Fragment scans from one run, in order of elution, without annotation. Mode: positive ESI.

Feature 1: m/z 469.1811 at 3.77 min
strong (>30%): 133.0636 319.1136 469.1784
medium (5-30%): 106.0494 114.0895 123.0774 181.0882 184.0712 217.1198 226.1151 229.0508 247.9352 272.3357 277.0434 281.1712 299.0247 320.1185 451.1719

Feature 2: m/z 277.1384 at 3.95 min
strong (>30%): 277.1371
medium (5-30%): 123.0832 143.9973 144.0617 163.0104 167.9968 185.9215 187.0072 195.0287 205.1017
weak (<5%): 102.8792 104.0560 120.9771 129.0662 144.9578 183.0462 207.0334 254.1530

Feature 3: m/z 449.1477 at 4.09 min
strong (>30%): 133.0644 337.0215 393.0849
medium (5-30%): 134.0681 151.0156 163.0162 175.0139 181.0256 227.0482 239.0443 260.9909 338.0266 339.0267 394.0867
weak (<5%): 105.0699 147.1187 254.9865 337.2078

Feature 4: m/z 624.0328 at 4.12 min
strong (>30%): 622.0287
medium (5-30%): 540.0045
weak (<5%): 477.9877 558.0138

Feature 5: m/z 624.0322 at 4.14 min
strong (>30%): 622.0286
medium (5-30%): 540.0047
weak (<5%): 477.9881 558.0146

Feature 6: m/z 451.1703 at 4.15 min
strong (>30%): 451.1692
medium (5-30%): 105.0671 123.0796 129.0516 133.0643 134.0670 139.0097 180.0909 181.0899 197.0957 242.0520 245.0735 295.1636 313.2223 337.0263 391.8546 393.0976 403.2503

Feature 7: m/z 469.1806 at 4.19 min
strong (>30%): 469.1800
medium (5-30%): 133.0667 140.0663 155.0067 160.0863 177.0919 193.0508 195.0999 198.0040 203.1554 211.0560 231.0317 237.0405 240.0678 246.0610 249.0759 274.1463 331.8569

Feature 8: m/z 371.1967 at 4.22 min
strong (>30%): 215.0821 271.1451 371.1983
medium (5-30%): 133.0679 141.0065 146.9957 159.0232 211.0510 216.0876 235.1212 237.1026 253.1308 255.1146 267.1201 272.1523 334.9420 353.1837 354.9382

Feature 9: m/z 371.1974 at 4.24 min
strong (>30%): 159.0170 215.0811 271.1452 371.1970
medium (5-30%): 105.0733 127.0094 153.0136 158.9667 194.9362 195.0389 199.0511 204.9347 205.1379 253.1373 256.1177 271.9312 304.2829 355.9539

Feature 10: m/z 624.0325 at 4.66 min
strong (>30%): 622.0288
medium (5-30%): 477.9879 540.0050
weak (<5%): 558.0146

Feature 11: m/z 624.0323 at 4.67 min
strong (>30%): 622.0289
medium (5-30%): 477.9880 540.0039
weak (<5%): 393.9692 558.0159

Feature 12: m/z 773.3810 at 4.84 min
strong (>30%): 331.1320 387.1942
medium (5-30%): 175.0182 231.0784 275.0684 332.1349 388.1978
weak (<5%): 389.1997

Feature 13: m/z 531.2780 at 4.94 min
strong (>30%): 119.0873
medium (5-30%): 120.0903 133.0660 135.0814 263.1291

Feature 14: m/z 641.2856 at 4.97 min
strong (>30%): 119.0851 166.0393 175.0465 233.0740 300.1122 437.1933
medium (5-30%): 144.0244 153.0298 242.0827 245.0936 257.0288 275.0442 367.1414 407.1003 434.6905 438.1918 453.1596 471.1637

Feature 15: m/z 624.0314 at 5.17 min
strong (>30%): 622.0283
medium (5-30%): 540.0046
weak (<5%): 393.9692 477.9875 558.0152

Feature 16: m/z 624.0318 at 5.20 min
strong (>30%): 622.0287
medium (5-30%): 540.0049
weak (<5%): 393.9692 475.9915 477.9882 558.0150

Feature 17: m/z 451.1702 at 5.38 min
strong (>30%): 451.1712
medium (5-30%): 110.0724 125.1079 176.8988 184.0738 204.8560 209.0538 234.0660 235.1407 251.1255 280.2636 299.1589 311.2557 312.2650 313.2121 343.0409 407.0685 423.0736

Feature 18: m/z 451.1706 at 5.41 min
strong (>30%): 451.1687
medium (5-30%): 132.0860 134.0706 135.0633 148.0048 149.1372 157.0252 172.0153 189.9973 231.9995 269.0588 309.1669 311.2560 311.3096 317.9274 321.2143 381.1612 435.3203

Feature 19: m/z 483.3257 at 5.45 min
strong (>30%): 184.0732
medium (5-30%): 104.1073 124.9993 185.0758 299.2596
weak (<5%): 166.0632 186.0785 464.3116 483.3258

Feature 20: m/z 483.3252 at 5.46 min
strong (>30%): 184.0730
medium (5-30%): 104.1080 125.0004 185.0760 483.3295
weak (<5%): 186.0796 258.1080 299.2574 464.3123

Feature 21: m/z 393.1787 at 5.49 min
strong (>30%): 393.1791
medium (5-30%): 150.9917 169.9933 180.9589 184.0362 194.0712 223.0679 235.1407 237.1170 242.0396 261.0400 270.9206 271.8997 284.8799 293.9082 331.1693 348.8083 379.1282

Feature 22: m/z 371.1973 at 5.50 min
strong (>30%): 175.0152 315.1347
medium (5-30%): 136.9550 166.1024 176.0195 187.0154 193.0342 229.0685 231.0779 232.0760 241.0593 259.0734 316.1383
weak (<5%): 235.0462 282.1388 298.9886 316.1931 355.1742

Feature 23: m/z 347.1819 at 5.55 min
strong (>30%): 347.1806
medium (5-30%): 101.0917 121.1030 131.8965 160.0864 162.1250 165.0180 170.0452 171.0862 205.1208 219.1369 230.1263 230.9865 241.0604 247.0224 284.0486 291.1176 310.8540

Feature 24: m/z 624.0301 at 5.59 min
strong (>30%): 622.0283
medium (5-30%): 540.0048
weak (<5%): 393.9688 475.9921 477.9878 558.0157

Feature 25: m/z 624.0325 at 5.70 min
strong (>30%): 622.0284
medium (5-30%): 477.9876 540.0042
weak (<5%): 393.9696 558.0152

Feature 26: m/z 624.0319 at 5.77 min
strong (>30%): 622.0284
medium (5-30%): 477.9882 540.0047
weak (<5%): 393.9709 558.0143

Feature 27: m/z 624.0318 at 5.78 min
strong (>30%): 622.0287
medium (5-30%): 540.0046
weak (<5%): 393.9693 455.9853 477.9883 558.0137

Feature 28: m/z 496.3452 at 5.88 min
strong (>30%): 104.1085 184.0762
medium (5-30%): 125.0006 166.0627 185.0769 258.1098 313.2736 478.3284 496.3412
weak (<5%): 105.1108 314.2761 479.3314

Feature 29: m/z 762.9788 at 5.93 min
strong (>30%): 104.1069 184.0734 459.2474
medium (5-30%): 183.0561 185.0761 240.1017 319.9547 478.3236 496.3384 497.3433 515.3146 515.8095 518.3205 519.3211 520.3379 534.2988 760.5883
weak (<5%): 454.0524

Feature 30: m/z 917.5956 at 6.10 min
strong (>30%): 339.2885 438.2965 462.2961 480.3072
medium (5-30%): 155.0096 216.0629 266.2822 284.2940 308.2932 340.2916 419.2525 420.2831 439.3001 463.2993 481.3098
weak (<5%): 198.0520 482.3145 482.3559

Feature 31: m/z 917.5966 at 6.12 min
strong (>30%): 339.2888 340.2914 438.2965 462.2961 480.3064
medium (5-30%): 155.0104 198.0527 216.0621 266.2848 267.2861 284.2937 308.2949 419.2552 420.2858 439.3000 463.3017 481.3090 482.3114

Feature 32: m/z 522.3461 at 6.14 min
strong (>30%): 184.0707
medium (5-30%): 104.1058 124.9979 185.0734 522.3452
weak (<5%): 339.2821 504.3332

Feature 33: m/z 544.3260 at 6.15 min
strong (>30%): 104.1054 485.2537
medium (5-30%): 146.9789 184.0697 339.2812 340.2873 486.2563 544.3236
weak (<5%): 441.2267 487.2625

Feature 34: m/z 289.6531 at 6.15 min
strong (>30%): 104.1056 124.9982 170.9098 181.0175 184.0690 196.9253 199.9341 214.9362 237.9869 240.0938 252.9502 255.9975
medium (5-30%): 93.0688 185.0697 209.9256 225.9864 274.0151 284.0068

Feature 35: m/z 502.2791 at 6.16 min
strong (>30%): 104.1052 443.2444 444.2446 459.2370
medium (5-30%): 129.0514 133.0618 136.9268 146.9775 165.1681 183.1359 184.0697 185.9957 253.0952 339.2806 361.2697 445.2581 460.2354 461.2456

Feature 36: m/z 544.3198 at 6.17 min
strong (>30%): 485.2480
medium (5-30%): 104.1045 146.9773 339.2771 486.2505 544.3200
weak (<5%): 184.0682 340.2811 441.2225 487.2531 504.3248

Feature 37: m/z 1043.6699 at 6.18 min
strong (>30%): 522.3390
medium (5-30%): 104.1043 184.0676 523.3412 524.3426 1043.6689
weak (<5%): 504.3274

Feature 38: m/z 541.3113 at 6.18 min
strong (>30%): 104.1040 485.2473
medium (5-30%): 146.9776 184.0667 339.2771 486.2520 504.3260
weak (<5%): 441.2232 475.1967 541.3076

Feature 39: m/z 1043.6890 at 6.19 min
strong (>30%): 522.3477
medium (5-30%): 104.1065 184.0713 504.3365 523.3503 524.3538 1043.6892

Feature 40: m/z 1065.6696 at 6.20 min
strong (>30%): 485.2564 544.3300
medium (5-30%): 104.1062 146.9799 184.0721 486.2599 522.3503 541.3278 545.3284 1065.6703
weak (<5%): 105.1078 106.1096 487.2622 504.3421 536.3545 544.4138 546.3328 547.3373

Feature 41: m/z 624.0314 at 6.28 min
strong (>30%): 622.0283
medium (5-30%): 477.9879 540.0045
weak (<5%): 475.9913 558.0148

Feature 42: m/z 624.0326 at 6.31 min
strong (>30%): 622.0283
medium (5-30%): 540.0043
weak (<5%): 455.9860 477.9883 558.0155

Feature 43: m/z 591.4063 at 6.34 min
strong (>30%): 591.4067
medium (5-30%): 104.1072 133.0610 139.1081 184.0747 229.0269 262.9372 268.0112 275.1379 322.0142 340.0031 343.2288 373.1528 375.0790 439.0277 457.1961 463.2214 503.2449

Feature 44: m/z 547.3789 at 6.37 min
strong (>30%): 547.3795
medium (5-30%): 105.0692 124.0142 124.0762 184.0755 230.9442 253.9717 311.3869 337.2560 402.1320 416.1760 442.2155 459.2125 487.2744 489.2543 494.0016 502.2643 503.2704

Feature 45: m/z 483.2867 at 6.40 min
strong (>30%): 176.9923 443.2506
medium (5-30%): 104.1036 118.9275 149.1314 184.0779 194.9959 202.8693 253.9115 267.9514 281.9117 286.8156 290.9305 328.8942 339.2898 420.3183 443.2946 480.3380

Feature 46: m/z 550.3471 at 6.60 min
strong (>30%): 184.0724 341.3029 461.2610
medium (5-30%): 104.1074 176.9936 185.0787 189.9844 195.0027 207.9974 283.9614 285.9545 362.9365 381.2992 443.2528 462.2625 463.2721 548.2963 548.3586

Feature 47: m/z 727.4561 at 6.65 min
strong (>30%): 727.4578
weak (<5%): 125.0012 133.0862 173.1305 184.0708 265.0860 291.2358 317.2119 337.2750 386.2753 419.2569 520.7245 527.8612 609.3885 641.3484 662.8293 722.7901 724.7377

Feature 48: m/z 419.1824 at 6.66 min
strong (>30%): 419.1806
medium (5-30%): 50.9015 119.0533 131.0919 133.0633 142.0609 155.0613 189.9946 230.8958 241.2239 270.9958 273.0645 273.9719 285.1163 291.2392 300.8391 334.1689 396.7806

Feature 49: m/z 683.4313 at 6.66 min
strong (>30%): 683.4307
weak (<5%): 106.0740 133.0835 174.0708 176.0828 184.0708 283.1848 307.9902 312.0852 341.2996 359.8534 428.2617 479.7995 563.8481 583.2995 622.0342 637.9853 644.4785

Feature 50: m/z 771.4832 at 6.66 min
strong (>30%): 771.4836
medium (5-30%): 184.0723
weak (<5%): 123.9854 129.1035 133.0865 192.0881 273.1368 292.2328 375.2445 391.2134 471.8344 498.8910 609.2413 622.0211 662.2715 676.8739 703.9590 752.3994

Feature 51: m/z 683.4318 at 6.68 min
strong (>30%): 683.4318
medium (5-30%): 184.0699
weak (<5%): 135.0910 156.0752 185.0731 217.1551 223.1628 284.9604 287.1429 291.2490 382.9189 387.3191 404.3496 404.4432 421.3798 597.3139 622.0307 663.4640

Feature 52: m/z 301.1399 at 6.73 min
strong (>30%): 136.9307 154.9427 210.9660 299.3501
medium (5-30%): 118.9193 154.0183 158.1872 172.9520 174.9560 186.2172 190.9623 191.9668 192.9560 192.9872 203.0942 228.9766 298.3452 301.1378

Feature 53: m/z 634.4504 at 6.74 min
strong (>30%): 133.0850 177.1118 184.0736 247.2036 291.2311
medium (5-30%): 121.0640 131.0713 134.0917 147.0809 150.0990 165.0902 193.1189 221.1396 248.2065 273.2150 292.2299 335.2543 634.4543

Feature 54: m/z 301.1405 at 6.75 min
strong (>30%): 136.9312 184.0709 210.9649 299.3493
medium (5-30%): 104.1096 121.9575 125.0020 133.1000 154.9393 161.1292 172.9483 174.9557 187.2261 189.8643 219.8288 236.9027 298.3467 301.1378

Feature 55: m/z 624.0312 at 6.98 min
strong (>30%): 622.0281
medium (5-30%): 540.0043
weak (<5%): 393.9688 477.9891 558.0156

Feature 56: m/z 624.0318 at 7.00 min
strong (>30%): 622.0285
medium (5-30%): 477.9882 540.0054
weak (<5%): 393.9693 558.0142

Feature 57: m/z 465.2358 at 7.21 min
strong (>30%): 465.2361
medium (5-30%): 294.3132 409.1726
weak (<5%): 115.9806 146.0717 161.0969 203.0096 295.3167 298.0084 301.1633 309.1239 312.3221 332.1337 339.7649 379.1608 389.1992 410.1793 463.3033

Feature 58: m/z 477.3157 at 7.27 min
strong (>30%): 477.3173
medium (5-30%): 124.0873 137.1249 148.0145 210.0293 236.1233 246.0953 250.9335 274.0279 306.0086 339.2339 344.1501 371.2087 401.8970 419.1863 420.1310 441.2881 457.3280

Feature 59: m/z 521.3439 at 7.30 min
strong (>30%): 184.0729 521.3429
medium (5-30%): 104.1054 107.0878 143.0628 155.0674 156.0231 171.0602 199.0457 201.9503 245.9083 253.9655 256.0382 277.0999 382.1843 394.1087 447.3174 519.4125

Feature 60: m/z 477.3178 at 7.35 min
strong (>30%): 477.3177
medium (5-30%): 114.0684 125.0544 130.9668 156.0753 215.0891 215.1563 218.8957 225.0168 308.3298 309.3279 363.2097 365.3010 380.8177 391.1507 413.1241 417.3935 431.2863

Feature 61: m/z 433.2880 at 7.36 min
strong (>30%): 433.2909
medium (5-30%): 109.0758 119.0850 134.9802 162.9029 169.0332 171.0646 176.9835 184.0767 229.0721 264.0645 300.1122 307.7706 311.2962 317.1979 337.8076 338.2205 381.7803

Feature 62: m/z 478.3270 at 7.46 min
strong (>30%): 308.3303
medium (5-30%): 111.0401 121.0658 124.0829 127.9790 161.0082 169.0254 200.9262 215.0950 229.0443 233.0939 266.8626 277.2786 291.1511 309.3326 337.1648 365.1215 462.3316

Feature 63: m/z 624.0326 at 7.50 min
strong (>30%): 622.0287
medium (5-30%): 477.9875 540.0049
weak (<5%): 393.9691 475.9915 558.0149

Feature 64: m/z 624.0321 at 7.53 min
strong (>30%): 622.0286
medium (5-30%): 477.9885 540.0048
weak (<5%): 393.9684 455.9863 475.9920 558.0151

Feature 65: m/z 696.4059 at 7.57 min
strong (>30%): 511.3945
medium (5-30%): 60.0184 125.0933 133.0663 145.1077 169.8768 171.1003 189.1105 245.1381 263.0545 338.7985 341.3009 445.1844 494.6781 512.4059 527.7841 543.4525 577.5051

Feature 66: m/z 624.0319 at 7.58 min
strong (>30%): 622.0282
medium (5-30%): 540.0048
weak (<5%): 393.9690 455.9852 475.9917 477.9872 558.0133

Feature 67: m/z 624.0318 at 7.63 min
strong (>30%): 622.0286
medium (5-30%): 477.9875 540.0044
weak (<5%): 393.9691 558.0161

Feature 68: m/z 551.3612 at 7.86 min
strong (>30%): 282.1280 509.2768
medium (5-30%): 127.9907 141.9700 142.0083 155.9865 169.9999 184.0173 188.0126 198.0331 202.0282 212.0516 283.1323 285.9501 301.1440 319.1567 320.1561 510.2784

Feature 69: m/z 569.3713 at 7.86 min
strong (>30%): 282.1247 509.2757 531.2579
medium (5-30%): 142.0083 142.9726 155.9883 169.0332 170.0005 188.0094 198.0345 212.0420 301.1411 319.1540 406.1681 510.2780 524.9563 530.8387 532.2603

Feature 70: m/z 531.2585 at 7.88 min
strong (>30%): 531.2579
medium (5-30%): 375.1694 431.2348 432.2314
weak (<5%): 97.1066 110.0702 149.1315 152.9349 187.0334 247.1973 257.2259 262.9995 265.0634 319.1090 340.9824 376.1734 475.3211 487.2971

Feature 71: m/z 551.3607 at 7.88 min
strong (>30%): 509.2758 510.2781
medium (5-30%): 113.9752 127.9921 141.9697 155.9889 170.0022 184.0170 188.0112 198.0319 202.0271 282.1277 283.1297 285.9486 301.1429 319.1532 376.1767 511.2812

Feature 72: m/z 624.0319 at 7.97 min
strong (>30%): 622.0286
medium (5-30%): 540.0052
weak (<5%): 475.9930 477.9883 558.0153

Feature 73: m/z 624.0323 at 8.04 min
strong (>30%): 622.0283
medium (5-30%): 540.0042
weak (<5%): 393.9694 477.9873 558.0143

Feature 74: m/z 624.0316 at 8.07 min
strong (>30%): 622.0281
medium (5-30%): 540.0045
weak (<5%): 477.9873 558.0141

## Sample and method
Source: Homo sapiens
Mass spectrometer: maXis
Sample: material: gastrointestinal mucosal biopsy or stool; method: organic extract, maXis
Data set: Human dataset
Tags: Human, Gastrointestinal tract
MassIVE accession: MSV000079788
